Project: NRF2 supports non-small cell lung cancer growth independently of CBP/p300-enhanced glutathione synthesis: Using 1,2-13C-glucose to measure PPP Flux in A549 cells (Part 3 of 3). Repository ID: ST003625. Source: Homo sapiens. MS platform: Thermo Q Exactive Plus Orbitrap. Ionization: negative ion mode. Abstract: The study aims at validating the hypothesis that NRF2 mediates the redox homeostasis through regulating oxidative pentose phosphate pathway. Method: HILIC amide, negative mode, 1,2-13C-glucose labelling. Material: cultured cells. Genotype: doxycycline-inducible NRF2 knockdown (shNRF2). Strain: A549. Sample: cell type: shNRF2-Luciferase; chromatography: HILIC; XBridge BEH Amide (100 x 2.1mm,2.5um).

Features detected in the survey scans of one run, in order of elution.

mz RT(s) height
121.028 8 1.1e6
86.024 8 5.1e5
96.008 8 4.7e5
72.008 8 4.5e5
115.920 8 4.2e5
92.024 8 3.6e5
100.933 8 3.6e5
130.991 8 3.3e5
66.009 8 3.2e5
98.024 9 2.3e6
117.928 9 8.8e5
95.024 9 6.0e5
109.040 9 3.4e5
97.040 9 3.1e5
75.008 9 3.0e5
112.039 9 2.8e5
156.990 9 5.2e5
232.975 9 4.6e5
112.014 9 3.5e5
112.998 9 3.7e5
98.024 9 2.1e6
127.000 9 9.2e5
194.905 10 1.2e6
337.906 10 1.0e6
339.904 10 4.6e5
73.028 10 1.1e6
87.044 10 8.7e5
112.050 10 3.9e5
132.867 10 3.3e5
212.979 10 2.3e6
113.034 10 2.9e5
135.970 10 8.3e5
119.016 10 7.7e5
129.091 10 7.1e5
116.933 10 5.4e5
179.037 10 3.7e5
248.847 10 3.5e5
99.019 10 3.3e5
134.046 11 2.0e6
83.024 11 5.0e5
106.040 11 2.9e5
101.060 11 1.0e6
115.003 12 3.4e5
65.013 13 1.3e6
61.017 13 4.8e6
115.075 13 9.0e5
249.100 13 3.7e5
65.013 14 1.5e6
65.013 15 1.6e6
127.000 15 8.5e5
115.039 15 4.7e5
165.019 16 8.2e5
158.911 16 2.1e6
135.970 16 8.2e5
69.008 16 5.0e5
160.911 16 1.9e6
119.016 16 8.2e5
143.107 16 6.8e5
82.953 16 9.9e5
65.013 17 2.3e6
121.028 17 5.1e5
248.846 17 3.6e5
117.928 17 5.9e5
119.034 18 4.2e5
116.933 18 3.8e5
249.100 20 3.4e5
61.017 21 5.1e6
65.013 21 3.0e6
235.953 22 3.1e5
248.846 24 3.5e5
127.000 24 9.2e5
121.028 24 5.1e5
119.016 24 7.6e5
135.970 25 8.3e5
114.933 26 3.0e5
172.957 26 9.2e5
249.100 26 3.5e5
196.994 27 3.2e5
127.000 27 9.1e5
61.017 27 4.7e6
119.016 28 7.7e5
82.953 28 9.1e5
117.928 28 5.8e5
121.028 28 5.1e5
119.034 28 4.1e5
65.013 29 2.1e6
135.970 29 8.0e5
185.154 29 3.6e5
127.000 29 8.9e5
119.946 30 5.2e5
116.933 30 4.1e5
401.078 30 1.1e6
248.846 30 3.5e5
61.017 30 4.8e6
117.928 32 5.9e5
135.970 35 7.9e5
116.933 35 3.6e5
429.073 35 3.7e5
119.034 35 3.9e5
127.000 36 9.8e5
